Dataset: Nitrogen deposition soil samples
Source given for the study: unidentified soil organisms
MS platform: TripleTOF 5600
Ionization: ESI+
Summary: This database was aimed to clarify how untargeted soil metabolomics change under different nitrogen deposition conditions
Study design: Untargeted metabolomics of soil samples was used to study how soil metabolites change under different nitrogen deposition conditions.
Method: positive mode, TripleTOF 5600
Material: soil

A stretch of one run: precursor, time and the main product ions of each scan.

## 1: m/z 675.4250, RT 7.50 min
MZ | rel_int
----- | -----
89.0582 | 61
133.0862 | 624
348.2961 | 242
378.3210 | 253
593.2856 | 422
658.4561 | 667
658.4956 | 1000

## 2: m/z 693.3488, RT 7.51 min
MZ | rel_int
----- | -----
117.0337 | 25
145.0300 | 161
177.0544 | 1000
320.2535 | 68
321.2641 | 76
395.1796 | 103
395.2151 | 23
396.1792 | 129
396.1962 | 31

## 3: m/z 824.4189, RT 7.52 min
MZ | rel_int
----- | -----
199.0724 | 238
289.0893 | 150
293.1183 | 173
297.1092 | 174
301.1436 | 208
321.1105 | 1000
323.1233 | 339
359.1231 | 227
423.1779 | 774
451.1506 | 522
483.1764 | 333
527.2974 | 463
553.2347 | 119
585.2462 | 471
585.2656 | 183
603.2734 | 124
705.3205 | 486
705.3488 | 367

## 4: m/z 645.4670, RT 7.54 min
MZ | rel_int
----- | -----
86.0996 | 32
261.1574 | 30
295.2284 | 16
302.2415 | 49
320.2557 | 1000
340.2650 | 43
346.2766 | 151
347.2556 | 26
347.2754 | 96
348.2851 | 879
349.2752 | 39
349.2978 | 61
374.2439 | 36
442.3072 | 20
555.3830 | 22
600.3825 | 91
600.4072 | 160
645.4746 | 118

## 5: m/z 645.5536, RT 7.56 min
MZ | rel_int
----- | -----
227.1722 | 37
302.2509 | 20
320.2559 | 842
320.2793 | 35
321.2532 | 28
346.2648 | 222
347.2756 | 68
348.2841 | 1000
349.2890 | 50
349.3212 | 28
374.2481 | 85
487.3193 | 38
487.3400 | 63
600.4111 | 143
600.4381 | 65
627.5124 | 19
639.3605 | 19
639.4084 | 106

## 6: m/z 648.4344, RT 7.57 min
MZ | rel_int
----- | -----
71.0883 | 97
89.0584 | 124
103.0398 | 50
149.0212 | 320
281.1062 | 165
307.2624 | 115
320.2478 | 176
321.2430 | 353
324.2856 | 354
325.3063 | 237
350.2966 | 184
648.4269 | 1000

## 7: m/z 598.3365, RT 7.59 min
MZ | rel_int
----- | -----
111.1188 | 39
121.1053 | 81
135.1132 | 64
246.2319 | 87
280.2719 | 154
281.2672 | 31
299.2685 | 64
320.2561 | 1000
493.2992 | 205
493.3264 | 41
511.3046 | 291
511.3261 | 188
557.2875 | 131
557.3126 | 869
557.3336 | 65
557.3456 | 218
580.4363 | 44
580.4601 | 44

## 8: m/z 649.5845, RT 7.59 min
MZ | rel_int
----- | -----
95.0847 | 42
123.1155 | 80
307.2610 | 406
307.2744 | 216
308.2869 | 25
324.2846 | 1000
324.3011 | 247
325.2939 | 157
548.3143 | 102

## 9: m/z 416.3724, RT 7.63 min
MZ | rel_int
----- | -----
43.0569 | 42
57.0729 | 81
60.0828 | 66
91.0571 | 61
109.0995 | 22
171.1394 | 1000
182.0816 | 86
398.2648 | 448
416.3691 | 479

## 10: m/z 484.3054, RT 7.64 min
MZ | rel_int
----- | -----
45.0358 | 21
58.0662 | 93
58.0723 | 23
89.0646 | 146
101.0617 | 124
133.0947 | 391
320.2561 | 110
329.2588 | 112
466.2880 | 67
467.3550 | 1000
484.3088 | 407

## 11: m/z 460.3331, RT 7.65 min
MZ | rel_int
----- | -----
69.0716 | 26
77.0375 | 24
81.0730 | 56
94.0653 | 107
95.0885 | 47
97.1096 | 14
109.1031 | 14
136.1196 | 24
213.1034 | 232
255.1487 | 241
297.1970 | 392
339.2422 | 520
339.2667 | 32
346.2375 | 13
381.2665 | 136
381.2917 | 1000
442.3450 | 160
460.3373 | 363

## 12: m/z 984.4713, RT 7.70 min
MZ | rel_int
----- | -----
161.0584 | 655
177.0541 | 53
199.0778 | 338
291.0981 | 511
295.1313 | 137
307.0968 | 210
323.1264 | 1000
323.1413 | 357
335.1206 | 146
425.1878 | 864
601.2388 | 392
865.3477 | 235
865.3759 | 470
865.4140 | 822

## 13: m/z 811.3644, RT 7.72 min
MZ | rel_int
----- | -----
95.0847 | 8
137.0615 | 93
181.0837 | 32
189.0910 | 33
265.0919 | 26
297.1062 | 14
311.2487 | 70
321.1133 | 192
322.1244 | 99
325.3086 | 57
346.2766 | 74
347.2798 | 118
359.1259 | 15
451.1563 | 302
483.1782 | 635
585.2731 | 38
709.2811 | 105
811.3561 | 1000

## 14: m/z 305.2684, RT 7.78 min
MZ | rel_int
----- | -----
45.0396 | 248
58.0685 | 94
91.0573 | 1000
123.0110 | 888

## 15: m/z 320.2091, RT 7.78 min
MZ | rel_int
----- | -----
75.0294 | 31
104.9819 | 80
118.9991 | 158
121.0135 | 807
137.0103 | 47
203.0907 | 445
260.1307 | 13
274.2082 | 58
285.1704 | 1000
303.1733 | 27

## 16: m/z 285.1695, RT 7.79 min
MZ | rel_int
----- | -----
61.0131 | 25
75.0276 | 55
75.0353 | 27
81.0732 | 38
95.0853 | 61
104.9802 | 150
118.9958 | 349
121.0124 | 1000
203.0877 | 179
253.2225 | 50
285.1682 | 27

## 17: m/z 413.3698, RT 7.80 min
MZ | rel_int
----- | -----
81.0747 | 339
90.0933 | 180
93.0720 | 852
95.0903 | 61
107.0848 | 196
173.0951 | 166
212.2404 | 552
230.2477 | 238
395.3620 | 1000
396.3624 | 251
413.3685 | 834

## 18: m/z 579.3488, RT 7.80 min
MZ | rel_int
----- | -----
265.0793 | 49
301.1381 | 259
579.3455 | 1000

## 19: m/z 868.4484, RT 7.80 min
MZ | rel_int
----- | -----
191.0690 | 44
209.0804 | 390
293.1407 | 1000
319.0934 | 57
351.1170 | 713
571.3276 | 606
572.3354 | 683
833.6044 | 92

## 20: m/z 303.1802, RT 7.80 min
MZ | rel_int
----- | -----
56.0584 | 10
67.0601 | 22
69.0696 | 11
75.0262 | 46
104.9831 | 68
119.0007 | 146
121.0140 | 1000
137.0069 | 125
203.0907 | 352
285.1642 | 317

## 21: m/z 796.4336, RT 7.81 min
MZ | rel_int
----- | -----
109.0998 | 54
177.1275 | 15
315.2549 | 61
348.1038 | 21
376.1034 | 222
386.3066 | 90
393.1147 | 45
393.1436 | 68
464.1720 | 74
679.3580 | 30
778.4003 | 476
778.4322 | 1000
796.4331 | 32

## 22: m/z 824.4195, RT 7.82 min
MZ | rel_int
----- | -----
85.0655 | 12
147.0846 | 113
161.0601 | 68
175.0372 | 132
177.0560 | 18
271.0768 | 88
289.0844 | 169
290.0986 | 204
303.1015 | 139
321.1122 | 1000
339.1158 | 25
339.1273 | 98
423.1655 | 55
423.1831 | 343
525.2125 | 31
525.2548 | 610
705.2879 | 71
824.4114 | 115

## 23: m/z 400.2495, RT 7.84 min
MZ | rel_int
----- | -----
68.0624 | 20
73.0312 | 20
88.0728 | 44
89.0617 | 45
102.0900 | 72
122.0972 | 52
152.0660 | 117
174.0895 | 31
208.0585 | 324
276.1218 | 236
312.2311 | 1000
340.3402 | 175
346.3216 | 132
364.3358 | 271
400.2458 | 894

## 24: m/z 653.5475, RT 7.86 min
MZ | rel_int
----- | -----
95.0807 | 14
97.1008 | 28
109.0993 | 60
165.1628 | 74
169.1189 | 25
261.2537 | 31
307.2657 | 434
324.2899 | 1000
324.3133 | 69
330.3180 | 35
358.3819 | 54
359.3706 | 72
635.5048 | 96

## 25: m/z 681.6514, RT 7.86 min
MZ | rel_int
----- | -----
95.0880 | 11
100.1098 | 34
307.2602 | 22
324.2875 | 39
358.3653 | 1000
358.4061 | 28
359.3552 | 17
364.3648 | 16
381.3620 | 11
381.3831 | 105
645.6027 | 47
645.6302 | 196
645.6594 | 29
663.6631 | 84
681.6490 | 189

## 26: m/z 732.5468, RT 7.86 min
MZ | rel_int
----- | -----
71.0889 | 59
89.0604 | 120
107.0853 | 48
133.0862 | 107
133.0905 | 54
257.2420 | 186
324.2912 | 251
346.2664 | 281
358.3786 | 920
381.3826 | 249
401.3542 | 140
645.6375 | 177
679.4910 | 182
714.4584 | 124
715.4838 | 62
715.5121 | 124
715.5443 | 186
732.5482 | 1000

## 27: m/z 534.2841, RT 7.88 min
MZ | rel_int
----- | -----
69.0759 | 28
81.0725 | 15
104.0676 | 51
105.0693 | 119
105.0775 | 34
119.0490 | 18
119.0852 | 1000
133.0633 | 58
135.1147 | 19
163.0740 | 42
171.0975 | 87
173.0791 | 241
249.1159 | 53
263.1190 | 81
263.1458 | 81
397.2021 | 33
517.2396 | 303
517.2653 | 454

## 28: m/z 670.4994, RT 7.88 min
MZ | rel_int
----- | -----
121.0997 | 76
145.0668 | 83
324.2878 | 165
330.1655 | 42
341.0835 | 170
346.2692 | 406
347.2714 | 278
358.3710 | 1000
359.3632 | 392
383.2284 | 90
437.3293 | 144

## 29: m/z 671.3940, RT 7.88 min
MZ | rel_int
----- | -----
86.0938 | 11
280.2718 | 41
358.3447 | 23
358.3640 | 58
358.3899 | 198
359.3612 | 210
396.1683 | 49
407.1712 | 99
671.3871 | 1000

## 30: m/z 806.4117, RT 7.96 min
MZ | rel_int
----- | -----
161.0613 | 116
275.0753 | 126
279.1052 | 127
289.0868 | 786
307.0916 | 321
321.1136 | 762
322.1180 | 151
337.1041 | 460
423.1809 | 532
451.1463 | 194
451.1590 | 162
483.1757 | 1000
525.2623 | 314
585.2362 | 754
585.2584 | 257
585.2858 | 184
687.3235 | 300
806.4040 | 173

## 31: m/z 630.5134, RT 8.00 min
MZ | rel_int
----- | -----
107.0877 | 88
111.1174 | 120
133.0834 | 181
147.1207 | 104
150.0865 | 70
165.1078 | 146
181.0972 | 115
194.1127 | 59
210.1046 | 82
243.2142 | 177
261.2215 | 184
278.2504 | 308
301.1394 | 395
335.2437 | 52
335.2605 | 260
385.3441 | 112
441.3352 | 60
630.5081 | 1000

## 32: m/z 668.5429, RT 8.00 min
MZ | rel_int
----- | -----
125.0952 | 224
133.0997 | 51
147.1164 | 378
151.1083 | 164
153.0941 | 55
181.0885 | 688
261.2210 | 431
263.2395 | 144
281.2384 | 112
281.2523 | 522
284.3277 | 300
299.2574 | 1000
353.2701 | 543
373.2615 | 86
441.1616 | 187
650.3934 | 794

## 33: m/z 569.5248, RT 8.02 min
MZ | rel_int
----- | -----
67.0588 | 108
81.0699 | 16
97.1019 | 104
107.0875 | 54
109.0989 | 55
111.0792 | 55
125.0942 | 88
155.1072 | 228
163.0838 | 67
171.1044 | 69
181.0892 | 71
240.2360 | 41
242.2465 | 136
272.2709 | 217
290.2665 | 846
291.2302 | 60
313.2177 | 124
569.5252 | 1000

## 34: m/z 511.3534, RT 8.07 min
MZ | rel_int
----- | -----
73.0494 | 7
81.0725 | 21
146.0714 | 18
147.0965 | 28
173.1059 | 180
192.1050 | 11
201.0976 | 54
201.1036 | 33
207.0319 | 214
233.1223 | 35
248.9899 | 36
265.0199 | 100
281.0491 | 218
452.3593 | 65
479.3183 | 34
479.3383 | 101
511.3502 | 1000

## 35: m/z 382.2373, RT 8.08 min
MZ | rel_int
----- | -----
45.0324 | 131
69.0730 | 121
71.0878 | 41
77.0378 | 43
89.0625 | 46
94.0607 | 189
176.0654 | 97
213.0979 | 142
255.1375 | 389
298.2038 | 421
340.2440 | 180
382.2360 | 1000

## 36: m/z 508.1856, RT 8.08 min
MZ | rel_int
----- | -----
46.0681 | 147
95.0895 | 845
125.0941 | 727
133.1004 | 1000
237.2176 | 334

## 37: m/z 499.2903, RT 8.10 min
MZ | rel_int
----- | -----
41.0429 | 57
57.0722 | 20
85.0666 | 165
109.0291 | 214
127.0390 | 63
211.0957 | 1000
211.1242 | 33
295.1455 | 39
295.1592 | 237
327.2449 | 203

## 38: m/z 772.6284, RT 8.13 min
MZ | rel_int
----- | -----
121.1037 | 11
149.1331 | 14
307.2943 | 26
317.2855 | 24
317.2957 | 10
335.2971 | 43
353.3062 | 100
371.3105 | 20
409.3335 | 175
427.3401 | 175
483.3682 | 38
491.3657 | 19
501.3786 | 1000
519.3910 | 34
737.4764 | 16
737.5113 | 25

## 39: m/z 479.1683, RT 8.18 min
MZ | rel_int
----- | -----
79.0550 | 73
91.0591 | 156
107.0497 | 42
123.0811 | 91
139.0576 | 264
165.0712 | 1000
189.0352 | 113
202.0462 | 408
205.0741 | 729
231.0686 | 249
231.0883 | 775
259.0749 | 66
285.0806 | 346
285.1021 | 138
301.0859 | 284

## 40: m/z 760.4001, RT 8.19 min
MZ | rel_int
----- | -----
161.0591 | 158
179.0718 | 560
199.0737 | 111
263.1210 | 213
291.1098 | 258
323.1289 | 660
374.3015 | 165
384.3298 | 206
393.1723 | 560
401.3546 | 460
425.1926 | 1000
491.1877 | 116
527.2591 | 271
665.5923 | 559
665.6266 | 102
701.6078 | 104
701.6265 | 174
742.5064 | 107

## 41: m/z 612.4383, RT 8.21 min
MZ | rel_int
----- | -----
85.0657 | 57
107.0858 | 30
121.0649 | 27
125.0625 | 28
125.0959 | 58
143.0705 | 52
163.1125 | 54
181.0933 | 35
181.1220 | 148
197.1173 | 38
199.1330 | 1000
341.1943 | 31
379.2501 | 65
397.2581 | 432
577.3832 | 51
595.3788 | 404
595.4533 | 35
612.4369 | 105

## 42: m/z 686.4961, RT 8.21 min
MZ | rel_int
----- | -----
125.0619 | 127
151.0405 | 70
181.1228 | 153
255.2356 | 1000
668.6022 | 736
669.6298 | 147
686.5015 | 746

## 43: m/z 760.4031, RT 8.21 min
MZ | rel_int
----- | -----
161.0582 | 610
179.0709 | 528
199.0755 | 209
260.0910 | 239
263.1271 | 225
291.0986 | 557
323.1292 | 783
323.1503 | 160
348.2878 | 166
374.3086 | 383
393.1693 | 938
425.1998 | 1000
527.2636 | 136
665.5959 | 511
665.6205 | 715
683.5945 | 155
701.6197 | 157
725.5217 | 107

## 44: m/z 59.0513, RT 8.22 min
MZ | rel_int
----- | -----
42.0120 | 158
43.0203 | 1000
44.0278 | 69
53.0024 | 30
57.0326 | 12
59.0516 | 64

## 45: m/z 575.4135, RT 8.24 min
MZ | rel_int
----- | -----
89.0599 | 13
143.0850 | 6
255.1849 | 15
276.2358 | 16
297.2303 | 24
297.2472 | 24
322.2193 | 25
575.4083 | 1000

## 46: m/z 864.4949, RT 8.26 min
MZ | rel_int
----- | -----
81.0317 | 19
85.0660 | 69
127.0387 | 243
211.0958 | 760
212.0973 | 31
295.1593 | 55
313.1674 | 133
415.1987 | 49
415.2281 | 1000
864.5009 | 102

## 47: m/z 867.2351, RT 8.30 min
MZ | rel_int
----- | -----
262.2310 | 79
280.2672 | 166
336.1795 | 214
337.1909 | 1000
338.1900 | 302
339.1857 | 187
447.8522 | 417
448.3463 | 484
448.8472 | 147
481.2994 | 77
587.4749 | 409
587.9791 | 728
588.3563 | 187
588.3945 | 96
588.4765 | 155
607.5816 | 98
727.5917 | 77
832.5641 | 76

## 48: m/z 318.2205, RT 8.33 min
MZ | rel_int
----- | -----
72.0905 | 1000

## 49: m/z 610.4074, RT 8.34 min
MZ | rel_int
----- | -----
81.0714 | 173
95.0841 | 373
119.0844 | 242
133.0649 | 171
133.0724 | 102
149.0246 | 144
163.0731 | 227
189.1623 | 122
245.2245 | 877
263.2396 | 646
280.2476 | 369
280.2657 | 568
281.0561 | 149
355.0620 | 1000
356.0722 | 223
575.3458 | 213
575.3982 | 284
593.3987 | 144

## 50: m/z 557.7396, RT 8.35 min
MZ | rel_int
----- | -----
81.0714 | 139
83.0868 | 140
91.0545 | 49
95.0851 | 423
109.0989 | 107
123.1141 | 228
149.0228 | 1000
170.1522 | 67
205.0864 | 661
261.2187 | 824
261.2382 | 166
263.2396 | 832
278.2489 | 385
279.1595 | 171
279.2586 | 171
280.2579 | 687
291.2427 | 350

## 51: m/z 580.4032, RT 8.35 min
MZ | rel_int
----- | -----
83.0849 | 38
263.2366 | 137
301.1404 | 1000
301.1653 | 256
302.2397 | 639
302.2542 | 128
440.8591 | 177
580.4039 | 254

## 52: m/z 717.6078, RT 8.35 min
MZ | rel_int
----- | -----
105.0694 | 38
299.2347 | 207
365.2697 | 71
384.3222 | 471
399.3358 | 293
401.3535 | 56
438.8632 | 116
663.5526 | 428
663.5941 | 1000
681.5786 | 360
681.6015 | 505
699.4992 | 147
699.5948 | 342

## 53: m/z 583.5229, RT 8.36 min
MZ | rel_int
----- | -----
81.0725 | 11
95.0862 | 13
109.1009 | 10
149.1336 | 11
163.1500 | 11
187.1486 | 12
302.2444 | 415
303.2484 | 1000
304.2527 | 469

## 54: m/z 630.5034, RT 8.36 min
MZ | rel_int
----- | -----
107.0520 | 42
133.0851 | 47
163.0716 | 30
163.0815 | 52
302.2449 | 427
303.2536 | 30
304.2370 | 51
305.2319 | 61
334.1933 | 42
336.1883 | 32
350.2392 | 33
350.2550 | 33
351.2513 | 1000
351.2821 | 54
577.4167 | 112
595.4003 | 106
595.4486 | 106
613.4428 | 29

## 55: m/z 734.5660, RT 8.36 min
MZ | rel_int
----- | -----
233.1436 | 88
245.2290 | 98
263.2329 | 109
280.2673 | 81
373.1824 | 130
409.3060 | 1000
437.3150 | 81
437.3311 | 302
455.2411 | 123
455.2827 | 123
455.3060 | 72
455.3488 | 206
455.3739 | 185
481.2401 | 85
663.5836 | 74
681.5928 | 340
699.4637 | 102
717.6302 | 103

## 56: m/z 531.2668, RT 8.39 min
MZ | rel_int
----- | -----
85.0265 | 36
107.0870 | 27
119.0865 | 1000
133.0666 | 172
224.1293 | 87
252.1566 | 144
263.1287 | 147
397.2188 | 77
531.2748 | 463

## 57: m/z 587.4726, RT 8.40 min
MZ | rel_int
----- | -----
72.0441 | 39
155.9902 | 76
157.0115 | 76
170.0117 | 157
171.0227 | 60
184.0296 | 93
188.1525 | 42
191.1411 | 21
302.2419 | 921
307.7239 | 27
336.1828 | 292
337.1904 | 1000
338.2005 | 28
551.3473 | 36

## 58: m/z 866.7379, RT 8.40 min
MZ | rel_int
----- | -----
109.1017 | 60
142.1219 | 51
263.1721 | 47
263.2341 | 139
279.2499 | 60
280.2693 | 150
307.2220 | 76
307.7336 | 50
336.1803 | 131
337.1927 | 1000
338.1946 | 86
447.3592 | 61
447.8489 | 394
448.3486 | 68
587.4783 | 711
587.9874 | 322
727.1108 | 107
727.6091 | 58

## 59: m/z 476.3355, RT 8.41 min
MZ | rel_int
----- | -----
69.0711 | 32
93.0693 | 31
107.0851 | 67
121.0989 | 48
135.1164 | 34
145.0976 | 50
149.1316 | 159
173.0934 | 29
191.1070 | 55
199.1495 | 36
219.1372 | 35
219.2094 | 64
231.1393 | 55
245.1556 | 57
315.2293 | 1000
333.2415 | 397
441.3423 | 30
459.3069 | 82

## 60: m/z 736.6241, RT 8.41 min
MZ | rel_int
----- | -----
83.0513 | 77
119.0838 | 172
123.1143 | 70
128.1073 | 71
142.1237 | 151
219.1675 | 125
245.2245 | 345
249.1940 | 66
263.2344 | 681
280.2636 | 1000
410.3052 | 256
421.3158 | 130
439.3493 | 750
457.2769 | 135
457.3418 | 180
457.3615 | 68
637.4276 | 159
700.4554 | 167
